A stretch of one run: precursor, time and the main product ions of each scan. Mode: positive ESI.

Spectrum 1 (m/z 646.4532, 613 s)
peak_mz: 632.422; 622.419; 621.424; 563.383; 525.853; 505.336; 496.327; 475.304; 467.816; 467.315; 448.295; 447.292; 438.790; 438.288; 429.285; 409.771; 409.267; 390.253; 389.256; 380.248; 342.226; 331.208; 233.176; 226.953; 186.125; 158.965; 157.105; 117.093; 115.076; 87.045
rel. int.: 339; 201; 442; 555; 219; 490; 286; 217; 324; 573; 241; 999; 251; 573; 350; 234; 288; 216; 385; 402; 258; 208; 288; 570; 420; 282; 210; 374; 206; 284

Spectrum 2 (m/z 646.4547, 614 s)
peak_mz: 621.417; 564.376; 563.376; 525.853; 506.340; 505.336; 496.832; 496.326; 467.817; 467.306; 447.294; 438.290; 429.284; 409.770; 409.270; 389.249; 380.754; 380.254; 351.223; 313.198; 233.174; 226.951; 186.124; 175.134; 158.964; 157.100; 117.091; 87.044
rel. int.: 652; 256; 841; 289; 289; 989; 279; 351; 345; 515; 819; 468; 254; 359; 573; 999; 266; 277; 390; 422; 555; 418; 355; 331; 315; 282; 321; 567

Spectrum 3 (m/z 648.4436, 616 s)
peak_mz: 648.444; 646.933; 646.431; 622.418; 621.417; 563.381; 525.359; 505.332; 496.833; 496.336; 487.331; 467.312; 448.302; 447.296; 438.792; 438.290; 429.284; 409.268; 390.255; 389.253; 380.250; 371.240; 351.224; 331.210; 313.199; 226.954; 175.134; 158.965; 157.105; 117.091; 87.044
rel. int.: 999; 46; 41; 32; 57; 56; 21; 49; 19; 29; 21; 51; 19; 65; 22; 64; 20; 59; 22; 51; 48; 24; 24; 36; 33; 52; 28; 33; 32; 43; 28

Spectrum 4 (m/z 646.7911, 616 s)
peak_mz: 622.427; 621.416; 563.376; 554.367; 525.852; 525.353; 506.335; 505.338; 496.333; 467.801; 467.312; 448.296; 447.293; 438.791; 438.289; 429.279; 409.769; 409.268; 389.248; 380.749; 380.249; 351.225; 331.210; 313.198; 244.164; 226.952; 186.125; 175.134; 158.966; 157.105; 117.092; 99.081; 87.046
rel. int.: 369; 690; 760; 244; 237; 293; 415; 923; 555; 255; 568; 448; 842; 430; 770; 311; 253; 714; 673; 290; 466; 250; 271; 578; 247; 356; 267; 522; 285; 240; 999; 250; 323

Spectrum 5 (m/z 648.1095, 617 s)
peak_mz: 648.109; 646.430; 623.424; 622.425; 621.418; 563.377; 554.372; 525.352; 506.339; 505.334; 496.834; 496.332; 467.813; 467.311; 448.294; 447.292; 438.792; 438.288; 429.282; 409.268; 389.248; 380.244; 371.241; 351.225; 342.221; 313.200; 233.174; 226.951; 216.923; 186.126; 175.134; 157.103; 117.091
rel. int.: 999; 35; 16; 30; 60; 55; 21; 37; 16; 65; 20; 33; 27; 37; 23; 65; 36; 54; 24; 46; 46; 40; 29; 28; 16; 37; 26; 30; 16; 18; 32; 16; 31

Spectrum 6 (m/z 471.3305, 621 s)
peak_mz: 471.330
rel. int.: 999

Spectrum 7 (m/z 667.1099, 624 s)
peak_mz: 667.109; 651.433; 649.106; 648.776; 648.443; 648.377; 648.110; 646.425; 621.421; 447.297; 429.283; 389.250; 311.294; 227.952; 226.952; 203.127; 186.125; 158.964; 145.086; 90.977; 87.045
rel. int.: 999; 49; 35; 141; 282; 38; 241; 39; 46; 49; 45; 64; 87; 47; 479; 50; 43; 246; 52; 111; 292

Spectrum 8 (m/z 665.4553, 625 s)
peak_mz: 663.452; 651.778; 648.439; 648.107; 646.427; 621.408; 475.291; 447.292; 438.797; 429.277; 409.263; 362.927; 294.943; 226.952; 203.130; 175.136; 158.965; 117.092; 90.978; 87.045
rel. int.: 242; 102; 92; 217; 89; 107; 91; 128; 85; 102; 141; 123; 97; 999; 140; 91; 802; 163; 102; 365

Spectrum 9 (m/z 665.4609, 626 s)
peak_mz: 663.458; 662.447; 651.786; 648.124; 646.418; 621.412; 563.378; 467.309; 447.295; 438.292; 417.251; 409.270; 291.218; 233.176; 226.951; 203.129; 200.119; 175.134; 158.964; 145.086; 136.060; 117.091; 101.096; 90.979; 87.043
rel. int.: 267; 253; 201; 267; 183; 233; 194; 260; 297; 383; 205; 194; 139; 208; 999; 240; 187; 208; 814; 148; 139; 274; 162; 224; 461

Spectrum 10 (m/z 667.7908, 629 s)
peak_mz: 667.790; 651.436; 648.779; 648.442; 648.109; 621.411; 563.381; 505.337; 496.330; 487.325; 467.810; 467.308; 447.288; 438.791; 438.287; 429.285; 409.771; 409.271; 389.252; 380.248; 371.249; 351.228; 313.203; 233.174; 226.951; 158.963; 117.091; 99.081; 90.976; 87.044
rel. int.: 999; 36; 38; 36; 60; 35; 57; 53; 31; 27; 28; 62; 65; 38; 80; 25; 33; 47; 48; 47; 43; 45; 41; 43; 188; 64; 47; 26; 46; 154

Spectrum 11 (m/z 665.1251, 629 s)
peak_mz: 663.460; 622.422; 621.420; 564.385; 563.376; 554.885; 525.355; 505.335; 496.332; 467.804; 467.313; 447.297; 438.793; 438.292; 409.770; 409.269; 389.254; 380.247; 371.236; 331.216; 233.176; 226.953; 186.124; 175.136; 158.964; 117.090; 87.045
rel. int.: 176; 190; 256; 143; 377; 144; 249; 455; 233; 140; 184; 474; 226; 539; 288; 299; 395; 266; 163; 154; 153; 999; 223; 244; 486; 218; 629

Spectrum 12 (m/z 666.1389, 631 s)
peak_mz: 663.458; 622.427; 621.423; 563.373; 525.352; 506.342; 505.332; 496.839; 496.332; 495.265; 467.813; 467.307; 447.295; 438.296; 429.286; 409.265; 389.249; 380.250; 371.239; 351.224; 233.172; 226.952; 186.125; 175.134; 158.964; 157.123; 117.090; 87.044
rel. int.: 252; 258; 364; 262; 277; 200; 422; 175; 368; 279; 290; 484; 504; 517; 252; 359; 576; 406; 191; 189; 255; 999; 197; 349; 759; 205; 408; 321

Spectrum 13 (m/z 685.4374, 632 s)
peak_mz: 685.434; 683.457; 682.462; 682.122; 668.126; 667.788; 667.461; 667.118; 666.772; 226.953; 216.923; 175.030; 158.965; 133.088
rel. int.: 999; 43; 34; 32; 71; 126; 170; 55; 58; 152; 97; 30; 60; 38

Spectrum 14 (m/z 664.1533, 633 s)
peak_mz: 622.425; 621.414; 563.379; 551.327; 545.366; 505.336; 496.839; 496.331; 495.271; 467.811; 467.310; 447.296; 438.791; 438.292; 409.771; 409.271; 389.252; 380.751; 380.251; 371.241; 351.227; 331.212; 313.197; 255.155; 233.176; 226.953; 186.125; 175.134; 158.966; 157.105; 117.092; 87.045
rel. int.: 180; 392; 403; 156; 174; 502; 203; 296; 227; 255; 500; 629; 200; 341; 174; 238; 518; 209; 307; 231; 333; 213; 170; 150; 277; 999; 208; 488; 215; 194; 354; 249

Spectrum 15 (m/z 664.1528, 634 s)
peak_mz: 622.422; 621.421; 607.406; 564.386; 563.375; 525.352; 506.341; 505.333; 496.833; 496.330; 495.267; 467.812; 467.311; 448.295; 447.293; 438.788; 438.293; 409.763; 409.267; 389.250; 380.249; 351.224; 331.211; 322.207; 313.199; 233.175; 226.954; 215.150; 186.125; 175.133; 158.964; 157.122; 157.104; 117.091; 87.044
rel. int.: 381; 999; 234; 240; 666; 396; 236; 687; 330; 452; 379; 473; 623; 376; 712; 461; 730; 310; 586; 993; 865; 304; 278; 274; 349; 236; 954; 246; 465; 468; 507; 225; 204; 517; 421

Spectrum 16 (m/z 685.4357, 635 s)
peak_mz: 685.438; 683.460; 682.819; 682.475; 668.135; 667.793; 667.456; 226.952; 216.923; 158.965; 87.043
rel. int.: 999; 96; 36; 50; 101; 210; 234; 114; 60; 111; 69

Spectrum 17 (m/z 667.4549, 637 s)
peak_mz: 667.456; 621.419; 564.384; 563.374; 554.370; 525.852; 525.356; 505.335; 496.830; 496.331; 467.807; 467.310; 448.295; 447.293; 438.789; 438.288; 409.764; 409.268; 390.256; 389.253; 380.750; 380.248; 371.241; 351.228; 331.207; 313.199; 233.176; 226.953; 186.125; 175.134; 158.964; 157.103; 117.091
rel. int.: 999; 53; 15; 52; 18; 19; 34; 67; 17; 41; 23; 44; 17; 73; 26; 69; 16; 59; 18; 68; 17; 39; 23; 24; 23; 22; 21; 60; 16; 40; 27; 22; 41

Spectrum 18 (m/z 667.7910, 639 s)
peak_mz: 667.791; 621.422; 563.377; 554.379; 525.853; 525.353; 505.337; 496.836; 496.332; 467.813; 467.311; 447.292; 438.794; 438.288; 409.266; 389.251; 380.245; 371.240; 351.226; 342.223; 331.211; 313.199; 233.175; 226.952; 186.123; 175.132; 158.966; 157.123; 117.090; 99.081; 87.044
rel. int.: 999; 56; 60; 24; 16; 27; 48; 17; 30; 29; 52; 62; 22; 49; 48; 49; 35; 19; 20; 16; 21; 26; 19; 57; 24; 34; 32; 17; 50; 15; 18

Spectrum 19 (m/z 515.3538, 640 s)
peak_mz: 515.356; 469.319; 243.945; 226.952; 175.954; 158.965; 107.967; 106.952; 90.974
rel. int.: 999; 47; 52; 169; 52; 149; 92; 54; 92

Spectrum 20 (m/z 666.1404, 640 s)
peak_mz: 622.426; 621.419; 564.379; 563.378; 525.856; 525.349; 505.335; 496.836; 496.333; 467.814; 467.313; 447.295; 438.792; 438.288; 409.771; 409.270; 389.253; 380.749; 380.247; 371.240; 351.226; 342.222; 331.211; 313.201; 226.952; 186.125; 175.132; 158.966; 117.091; 87.045; 81.032
rel. int.: 313; 945; 373; 922; 257; 240; 946; 354; 469; 369; 699; 999; 381; 673; 480; 847; 610; 250; 573; 248; 304; 235; 374; 263; 973; 358; 409; 654; 383; 389; 275

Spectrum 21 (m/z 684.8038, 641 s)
peak_mz: 671.460; 671.122; 670.785; 668.124; 667.792; 667.456; 534.334; 496.832; 475.293; 447.285; 438.298; 371.238; 337.224; 226.953; 216.925; 203.130; 158.965; 145.085; 117.091; 87.045
rel. int.: 287; 322; 290; 300; 597; 889; 287; 225; 197; 217; 215; 197; 190; 732; 277; 352; 260; 227; 200; 999

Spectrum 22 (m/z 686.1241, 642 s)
peak_mz: 686.122; 684.457; 683.954; 683.442; 679.458; 671.456; 671.115; 670.789; 668.786; 668.463; 668.129; 667.794; 667.457; 655.432; 649.423; 475.281; 452.288; 417.252; 409.277; 226.952; 216.926; 203.129; 200.123; 158.965; 117.090; 99.081; 87.043; 81.032
rel. int.: 999; 49; 29; 53; 29; 87; 79; 54; 30; 33; 129; 284; 240; 33; 34; 44; 30; 45; 32; 91; 37; 68; 35; 34; 43; 33; 228; 38

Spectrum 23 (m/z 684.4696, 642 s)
peak_mz: 682.799; 682.116; 671.784; 671.443; 671.111; 670.789; 667.793; 667.454; 539.347; 505.337; 481.310; 447.291; 380.246; 341.193; 229.145; 226.951; 216.921; 203.128; 200.125; 158.965; 117.091; 87.044
rel. int.: 188; 167; 160; 157; 157; 158; 140; 303; 138; 138; 138; 153; 179; 326; 141; 539; 269; 224; 164; 236; 288; 999

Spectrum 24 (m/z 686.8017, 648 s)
peak_mz: 686.802; 683.454; 679.465; 668.125; 667.791; 667.460; 621.422; 563.378; 525.351; 505.329; 496.835; 496.330; 487.322; 481.304; 467.808; 467.310; 448.299; 447.291; 438.783; 438.292; 409.775; 409.271; 389.251; 380.249; 351.223; 313.199; 226.951; 203.129; 200.122; 186.125; 175.133; 158.965; 157.126; 117.092; 87.045
rel. int.: 999; 33; 55; 24; 66; 34; 34; 60; 34; 30; 23; 37; 24; 19; 22; 58; 24; 69; 22; 72; 25; 46; 57; 35; 24; 34; 24; 27; 26; 28; 37; 41; 20; 36; 59

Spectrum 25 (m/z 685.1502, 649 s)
peak_mz: 679.464; 667.792; 622.413; 621.420; 563.379; 554.880; 554.369; 525.849; 525.353; 505.334; 496.331; 467.810; 467.311; 448.301; 447.295; 438.796; 438.287; 409.267; 389.251; 380.247; 371.236; 351.223; 331.215; 313.198; 244.168; 233.174; 226.952; 215.143; 158.966; 157.104; 117.091; 87.044
rel. int.: 659; 256; 232; 526; 604; 241; 243; 321; 294; 616; 416; 251; 602; 275; 725; 289; 633; 621; 477; 534; 239; 298; 272; 350; 275; 253; 397; 332; 391; 249; 461; 999

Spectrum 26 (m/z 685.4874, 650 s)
peak_mz: 683.439; 680.465; 679.458; 671.114; 667.451; 621.421; 563.374; 505.340; 496.832; 496.330; 467.812; 467.310; 448.296; 447.295; 438.790; 438.289; 409.773; 409.267; 389.252; 381.247; 380.758; 380.247; 371.243; 351.223; 342.219; 341.194; 233.174; 226.954; 215.159; 186.124; 175.134; 158.965; 117.092; 87.043
rel. int.: 350; 311; 885; 242; 242; 769; 674; 913; 311; 665; 311; 428; 310; 945; 298; 633; 335; 999; 899; 259; 334; 556; 330; 229; 337; 229; 420; 535; 362; 349; 398; 317; 718; 677

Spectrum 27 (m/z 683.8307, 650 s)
peak_mz: 681.457; 680.466; 679.463; 621.421; 563.376; 554.379; 525.354; 506.341; 505.336; 496.831; 496.331; 468.316; 467.810; 467.311; 447.291; 438.789; 438.287; 409.769; 409.270; 389.255; 380.248; 351.228; 331.208; 313.200; 273.183; 233.175; 226.953; 186.125; 175.132; 158.963; 157.122; 117.091; 99.079; 87.045; 81.032
rel. int.: 262; 286; 856; 727; 612; 280; 521; 344; 782; 268; 447; 259; 398; 782; 999; 539; 905; 431; 487; 834; 597; 300; 255; 244; 280; 396; 243; 371; 262; 282; 311; 650; 257; 539; 315

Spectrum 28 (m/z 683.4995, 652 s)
peak_mz: 680.471; 679.462; 622.423; 621.417; 563.373; 525.856; 525.350; 505.334; 497.334; 496.831; 496.331; 467.812; 467.310; 448.298; 447.297; 438.792; 438.291; 429.281; 409.773; 409.271; 389.253; 380.751; 380.251; 371.240; 351.725; 351.230; 331.213; 313.198; 233.174; 226.953; 186.126; 175.133; 117.092; 108.085; 99.081; 87.046
rel. int.: 275; 744; 272; 690; 569; 279; 339; 612; 256; 437; 740; 432; 765; 276; 999; 328; 812; 235; 332; 569; 635; 248; 547; 292; 223; 291; 452; 248; 226; 321; 276; 223; 641; 275; 231; 321

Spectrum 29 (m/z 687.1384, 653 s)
peak_mz: 687.139; 680.467; 679.457; 621.416; 563.377; 554.872; 554.379; 525.851; 525.347; 506.336; 505.336; 497.339; 496.837; 496.329; 467.814; 467.307; 448.305; 447.294; 438.786; 438.290; 409.770; 409.269; 400.261; 390.252; 389.252; 380.245; 371.236; 351.224; 331.213; 313.198; 226.951; 186.125; 175.135; 157.105; 117.091; 99.080
rel. int.: 999; 24; 44; 53; 40; 21; 24; 23; 22; 15; 44; 16; 22; 50; 29; 65; 17; 70; 38; 51; 33; 59; 16; 16; 42; 37; 16; 24; 15; 32; 15; 23; 28; 23; 24; 15

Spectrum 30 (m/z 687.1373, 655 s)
peak_mz: 687.138; 680.461; 679.459; 622.421; 621.419; 583.401; 564.380; 563.377; 554.376; 525.858; 525.352; 506.338; 505.336; 496.830; 496.331; 468.315; 467.811; 467.310; 447.291; 438.789; 438.290; 409.763; 409.267; 389.251; 380.248; 371.248; 351.225; 342.225; 331.209; 313.200; 233.175; 226.953; 186.123; 175.134; 157.104; 117.091
rel. int.: 999; 26; 59; 14; 51; 20; 20; 37; 26; 18; 19; 16; 46; 23; 34; 16; 25; 56; 63; 27; 65; 20; 53; 50; 45; 18; 25; 14; 18; 24; 27; 13; 25; 33; 22; 51

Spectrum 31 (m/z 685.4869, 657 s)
peak_mz: 680.465; 679.462; 622.430; 621.418; 612.415; 564.375; 563.379; 554.370; 525.856; 525.356; 506.339; 505.333; 496.832; 496.328; 467.815; 467.313; 447.295; 438.792; 438.290; 409.268; 389.252; 380.748; 380.251; 371.242; 351.227; 342.224; 331.211; 233.175; 226.951; 215.144; 186.126; 175.133; 157.124; 117.091; 115.076; 81.031
rel. int.: 207; 887; 191; 782; 214; 187; 573; 310; 247; 449; 242; 709; 336; 605; 390; 843; 999; 523; 686; 605; 666; 397; 578; 219; 487; 200; 209; 325; 211; 265; 257; 470; 237; 347; 297; 274

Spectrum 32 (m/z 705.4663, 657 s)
peak_mz: 705.469; 690.481; 690.131; 687.804; 687.472; 687.389; 687.141; 686.805; 686.107; 669.944; 669.428; 510.340; 481.314; 452.290; 434.958; 430.915; 362.928; 294.941; 229.142; 227.961; 226.952; 203.129; 200.953; 158.964; 90.976; 87.043
rel. int.: 896; 31; 34; 48; 235; 30; 368; 384; 23; 27; 36; 25; 25; 39; 37; 70; 102; 56; 28; 41; 999; 98; 31; 247; 105; 136

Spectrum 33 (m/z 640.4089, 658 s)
peak_mz: 640.411; 617.910; 617.412; 311.295; 298.973; 283.268; 226.954; 158.964; 133.087; 89.058; 87.045
rel. int.: 999; 70; 113; 55; 106; 60; 126; 104; 76; 62; 197

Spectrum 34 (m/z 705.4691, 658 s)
peak_mz: 705.469; 691.123; 690.795; 690.459; 690.144; 687.809; 687.475; 687.138; 686.804; 655.436; 533.331; 515.333; 475.286; 430.912; 362.928; 359.202; 341.196; 298.974; 294.940; 261.164; 229.143; 227.955; 226.952; 203.129; 200.119; 175.132; 158.964; 145.086; 90.977; 87.044
rel. int.: 999; 26; 33; 29; 42; 71; 193; 313; 301; 32; 42; 40; 35; 60; 104; 42; 32; 36; 75; 30; 32; 81; 945; 73; 50; 36; 337; 31; 85; 193

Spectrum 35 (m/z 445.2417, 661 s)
peak_mz: 445.243; 443.332; 443.253; 400.238; 399.235; 341.197; 238.916; 226.951; 176.065; 175.033; 158.965; 107.965; 90.976
rel. int.: 999; 240; 45; 45; 216; 87; 47; 74; 75; 46; 140; 47; 161

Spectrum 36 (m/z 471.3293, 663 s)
peak_mz: 471.331; 469.397; 469.299; 200.955; 135.004
rel. int.: 999; 38; 51; 49; 47

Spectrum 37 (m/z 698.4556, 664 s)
peak_mz: 698.457; 696.468; 362.929; 294.937; 227.953; 226.952; 158.963; 99.080; 90.979; 87.046
rel. int.: 688; 78; 67; 58; 53; 999; 332; 48; 114; 78

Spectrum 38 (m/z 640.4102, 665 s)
peak_mz: 640.410; 617.412; 298.972; 226.954; 162.999; 158.967; 133.084; 90.977; 87.044
rel. int.: 999; 55; 55; 100; 100; 60; 72; 93; 119

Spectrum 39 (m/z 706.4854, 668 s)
peak_mz: 706.484; 704.977; 704.472; 690.462; 687.469; 687.136; 686.806; 679.460; 621.417; 563.383; 525.356; 505.338; 497.344; 496.334; 467.312; 447.297; 438.788; 438.285; 409.767; 409.269; 389.250; 380.752; 380.243; 362.929; 351.226; 313.202; 233.185; 227.956; 226.952; 203.128; 175.133; 158.964; 157.106; 117.091; 87.045
rel. int.: 999; 72; 111; 48; 91; 114; 126; 69; 57; 35; 42; 48; 35; 38; 63; 63; 32; 68; 30; 69; 41; 29; 33; 49; 30; 35; 38; 32; 453; 43; 39; 165; 44; 52; 60

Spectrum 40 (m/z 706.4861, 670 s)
peak_mz: 706.486; 704.975; 704.472; 687.815; 687.474; 687.134; 686.802; 680.463; 679.461; 621.413; 583.402; 563.384; 554.380; 525.854; 525.346; 505.334; 496.330; 467.810; 467.320; 447.291; 438.791; 438.288; 409.766; 409.270; 389.249; 380.247; 371.237; 362.928; 351.224; 294.938; 233.176; 226.953; 175.134; 158.966; 90.976; 87.043
rel. int.: 999; 52; 47; 31; 22; 53; 72; 22; 46; 41; 19; 24; 22; 30; 36; 30; 36; 23; 42; 42; 21; 81; 20; 38; 36; 52; 32; 25; 31; 33; 26; 345; 24; 103; 23; 32

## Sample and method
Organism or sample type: Mus musculus
MS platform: maXis
Preparation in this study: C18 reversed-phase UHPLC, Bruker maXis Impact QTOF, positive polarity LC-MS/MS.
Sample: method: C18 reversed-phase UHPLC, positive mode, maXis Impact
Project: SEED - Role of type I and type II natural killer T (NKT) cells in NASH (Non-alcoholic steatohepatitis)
